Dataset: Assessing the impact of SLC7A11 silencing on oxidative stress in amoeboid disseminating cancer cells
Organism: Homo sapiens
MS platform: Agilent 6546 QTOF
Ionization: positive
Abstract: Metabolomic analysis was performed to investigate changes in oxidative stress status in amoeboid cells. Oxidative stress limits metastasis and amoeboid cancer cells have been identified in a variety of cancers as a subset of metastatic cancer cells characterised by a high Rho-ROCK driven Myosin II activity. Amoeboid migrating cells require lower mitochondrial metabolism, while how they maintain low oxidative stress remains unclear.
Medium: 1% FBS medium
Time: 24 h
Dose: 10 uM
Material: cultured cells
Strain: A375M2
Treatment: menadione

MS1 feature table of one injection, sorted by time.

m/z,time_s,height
329.272,248,9.0e3
252.142,248,6.9e3
138.973,248,6.9e3
340.268,249,7.1e3
455.006,249,5.9e3
176.946,250,1.1e4
182.963,250,9.3e3
427.007,250,9.1e3
160.981,250,5.9e3
283.211,251,2.7e4
254.185,251,1.6e4
292.956,251,1.3e4
188.988,251,1.3e4
330.927,251,9.7e3
132.957,251,7.4e3
352.907,251,6.4e3
232.978,252,2.1e4
134.978,252,1.8e4
385.072,252,1.3e4
106.064,252,1.3e4
139.023,252,1.1e4
134.067,252,1.1e4
202.179,252,9.8e3
258.978,252,9.6e3
173.010,252,8.6e3
368.972,252,7.7e3
116.967,252,7.3e3
235.117,252,7.1e3
367.028,252,5.9e3
346.990,253,3.6e4
236.997,253,2.8e4
281.123,253,1.3e4
406.027,253,1.2e4
192.997,253,9.6e3
330.011,253,9.3e3
230.980,253,7.0e3
167.018,253,6.3e3
241.078,253,5.7e3
158.153,254,2.8e4
198.036,254,2.7e4
405.025,254,2.2e4
423.005,254,1.7e4
509.038,254,1.7e4
118.085,254,1.6e4
464.062,254,1.3e4
105.000,254,1.2e4
397.261,254,1.1e4
230.988,254,8.9e3
123.066,254,8.1e3
255.132,254,7.4e3
331.013,254,7.0e3
144.101,254,6.7e3
110.070,254,6.3e3
145.048,254,6.1e3
100.010,254,6.0e3
105.044,254,6.0e3
444.987,254,5.8e3
170.080,255,3.5e4
341.109,255,3.5e4
503.022,255,1.8e4
465.064,255,1.5e4
400.118,255,1.3e4
248.030,255,1.3e4
406.942,255,9.7e3
635.132,255,9.0e3
314.205,255,8.6e3
407.030,255,8.4e3
111.007,255,8.3e3
389.047,255,7.6e3
781.082,255,7.3e3
124.990,255,6.5e3
629.117,255,6.3e3
451.004,255,6.1e3
545.091,256,2.5e4
773.169,256,2.1e4
311.005,256,1.7e4
795.152,256,1.6e4
703.376,256,1.5e4
259.073,256,1.4e4
241.153,256,1.2e4
811.114,256,1.2e4
731.101,256,1.1e4
817.132,256,1.0e4
449.013,256,8.4e3
138.065,256,8.2e3
839.117,256,8.0e3
583.048,256,6.3e3
258.143,256,6.2e3
379.058,256,6.2e3
567.074,257,3.0e4
241.117,257,2.6e4
561.057,257,2.4e4
789.137,257,1.9e4
130.097,257,1.7e4
183.112,257,1.4e4
274.039,257,1.2e4
213.068,257,1.1e4
235.073,257,8.5e3
283.138,257,8.2e3
833.100,257,8.1e3
186.021,257,7.4e3
293.007,257,7.1e3
470.993,257,7.1e3
233.058,257,7.1e3
158.091,257,6.5e3
501.129,258,2.3e4
304.987,258,1.3e4
178.016,258,1.0e4
827.082,258,8.8e3
203.222,258,7.9e3
237.133,258,7.2e3
355.042,258,5.9e3
451.146,259,1.9e4
127.086,259,1.8e4
215.101,259,1.6e4
257.055,259,8.7e3
739.153,259,8.7e3
225.017,259,7.7e3
737.015,259,6.5e3
752.985,259,6.5e3
561.941,259,5.6e3
418.056,260,3.5e4
121.991,260,1.9e4
402.079,260,1.4e4
209.058,260,1.4e4
473.116,260,1.1e4
156.092,260,9.5e3
668.116,260,5.8e3
129.101,261,2.0e4
328.269,261,1.8e4
140.001,261,1.8e4
368.074,261,1.5e4
129.138,261,1.4e4
511.075,261,1.1e4
450.990,261,1.1e4
112.111,261,1.0e4
214.001,261,9.1e3
227.032,261,7.1e3
517.091,261,7.1e3
239.033,262,2.4e4
439.111,262,1.7e4
167.996,262,1.6e4
100.038,262,1.4e4
173.091,262,1.2e4
715.038,262,9.6e3
390.056,262,6.2e3
440.038,262,6.1e3
343.958,263,1.0e4
449.002,263,9.4e3
348.120,264,3.2e4
370.102,264,1.1e4
153.101,264,5.6e3
322.075,265,1.7e4
610.083,265,1.1e4
275.035,265,1.1e4
127.050,265,1.0e4
101.070,265,7.7e3
470.987,265,5.6e3
508.941,266,6.7e3
492.975,266,5.9e3
465.980,266,5.7e3
414.995,267,2.9e4
366.039,267,7.0e3
360.023,267,6.3e3
143.117,267,6.1e3
486.958,268,1.3e4
401.007,268,7.0e3
502.925,269,8.1e3
134.026,271,6.7e3
239.041,272,9.0e3
458.959,272,7.5e3
535.984,272,7.5e3
436.976,273,1.2e4
452.942,273,9.4e3
399.017,276,6.2e3
237.083,277,1.3e4
221.017,277,5.9e3
200.928,277,5.8e3
327.078,279,9.6e3
298.868,286,8.4e3
172.115,286,5.6e3
242.915,287,1.1e4
302.890,287,5.8e3
236.898,291,2.8e4
214.926,293,1.3e4
218.888,293,9.2e3
374.908,293,9.2e3
258.880,294,5.8e3
119.034,295,5.7e3
484.273,296,1.5e4
152.055,296,1.2e4
340.269,296,1.1e4
348.067,296,8.8e3
361.180,296,8.0e3
137.045,296,5.9e3
117.930,297,7.5e3
304.948,298,1.2e4
275.059,298,1.1e4
288.970,298,6.6e3
450.809,298,6.1e3
185.100,299,2.8e4
157.096,299,2.1e4
342.894,299,1.1e4
326.929,299,9.6e3
348.911,299,6.3e3
195.075,299,6.0e3
128.985,300,6.4e3
524.189,301,2.6e4
212.052,301,1.6e4
218.938,301,1.2e4
313.221,301,5.6e3
118.927,301,5.6e3
198.036,302,1.6e4
389.964,302,9.8e3
213.085,303,1.7e4
280.089,303,1.7e4
445.005,303,1.6e4
525.191,304,6.7e3
349.123,305,6.3e3
428.034,306,1.4e4
196.915,306,9.8e3
466.985,306,8.3e3
145.049,306,8.1e3
144.101,306,6.8e3
167.080,307,9.9e3
450.014,307,6.8e3
136.061,309,2.9e4
255.131,309,1.2e4
232.099,309,7.3e3
686.092,309,7.0e3
664.112,310,2.6e4
465.980,310,9.6e3
542.065,310,7.6e3
376.892,311,8.1e3
226.153,311,6.8e3
434.843,312,1.2e4
465.315,313,1.5e4
133.031,313,1.5e4
150.057,314,1.3e4
104.052,314,1.0e4
231.106,315,6.0e3
148.046,316,6.1e3
137.078,317,3.1e4
105.044,317,1.7e4
166.057,317,1.1e4
165.062,317,7.6e3
118.064,318,1.5e4
281.135,318,5.8e3
182.089,319,5.8e3
107.048,321,1.8e4
395.989,321,7.8e3
169.105,321,7.2e3
117.056,321,5.9e3
103.053,322,1.5e4
214.926,322,1.4e4
140.949,322,9.9e3
119.056,322,9.3e3
566.842,324,1.2e4
137.059,324,1.2e4
604.789,324,8.2e3
121.050,324,7.1e3
121.064,325,2.8e4
362.983,326,9.4e3
396.893,326,7.6e3
154.964,327,1.2e4
180.929,329,1.4e4
110.974,329,1.4e4
330.927,330,2.3e4
214.926,330,1.4e4
110.070,330,6.4e3
271.211,331,1.8e4
610.804,331,7.4e3
352.897,331,6.9e3
368.873,332,1.3e4
352.908,333,9.6e3
198.939,334,2.2e4
158.968,335,6.8e3
230.889,336,8.2e3
449.007,336,6.2e3
290.018,337,9.3e3
486.958,339,1.5e4
449.001,340,1.1e4
502.925,340,9.5e3
235.128,340,6.8e3
405.025,341,8.3e3
449.014,341,6.7e3
152.036,342,3.1e4
273.037,342,3.1e4
255.106,342,2.9e4
640.940,342,7.7e3
470.993,342,7.5e3
492.975,342,6.0e3
291.010,342,5.9e3
662.915,343,5.8e3
252.142,344,8.1e3
588.821,350,9.5e3
410.816,350,5.9e3
372.869,351,8.8e3
374.902,352,1.4e4
508.006,352,7.0e3
116.940,353,2.2e4
123.054,353,1.7e4
363.090,353,1.5e4
169.104,354,1.1e4
196.915,354,9.5e3
341.108,354,8.9e3
126.935,354,8.7e3
215.015,358,1.3e4
352.932,358,7.0e3
590.958,358,6.9e3
444.889,358,5.7e3
223.067,359,3.3e4
414.995,359,2.2e4
406.943,359,2.0e4
173.091,359,7.0e3
436.975,359,6.7e3
100.038,359,6.3e3
399.017,359,6.3e3
102.054,360,1.6e4
127.086,360,1.1e4
239.032,360,8.0e3
428.923,360,6.4e3
181.105,361,1.1e4
245.049,361,7.8e3
226.127,362,1.8e4
604.789,364,8.2e3
183.111,365,7.8e3
102.925,366,2.1e4
412.860,369,2.3e4
196.915,369,1.0e4
428.826,371,2.3e4
197.127,371,1.3e4
256.110,371,7.4e3
254.185,371,7.4e3
118.946,371,5.7e3
683.972,372,7.8e3
370.889,373,7.0e3
332.942,375,1.3e4
156.980,376,6.5e3
214.926,377,1.4e4
396.884,379,6.4e3
343.958,380,1.0e4
252.864,380,6.0e3
529.996,380,6.0e3
171.112,382,3.5e4
237.083,382,1.8e4
169.105,383,9.1e3
210.104,383,8.1e3
202.923,384,1.2e4
101.070,384,5.6e3
215.101,385,1.2e4
272.133,386,2.9e4
298.868,386,9.5e3
226.127,390,1.6e4
456.825,391,6.7e3
440.859,392,5.7e3
567.928,394,8.2e3
721.912,394,7.2e3
545.947,396,9.8e3
271.125,398,8.1e3
185.100,399,1.8e4
123.054,399,1.3e4
454.319,399,8.5e3
664.112,399,8.3e3
465.205,399,7.7e3
112.050,400,1.1e4
254.184,400,9.8e3
705.954,400,6.4e3
253.078,401,2.7e4
213.085,401,1.6e4
112.038,401,6.0e3
371.226,401,5.8e3
170.080,402,2.8e4
124.075,402,1.7e4
445.005,402,1.3e4
157.096,402,1.2e4
167.080,402,1.1e4
296.121,402,6.5e3
226.127,403,2.5e4
256.111,403,9.3e3
699.941,403,5.8e3
313.221,404,9.5e3
587.199,404,7.2e3
668.009,404,6.4e3
211.096,405,1.5e4
280.089,405,9.9e3
529.986,405,8.5e3
757.147,405,7.7e3
213.068,407,7.8e3
258.107,407,7.5e3
241.116,408,1.7e4
424.099,408,1.5e4
130.096,408,1.2e4
214.153,409,3.0e4
202.179,409,2.5e4
115.122,409,1.7e4
129.138,409,8.3e3
127.086,410,1.2e4
259.073,410,9.5e3
187.106,410,6.0e3
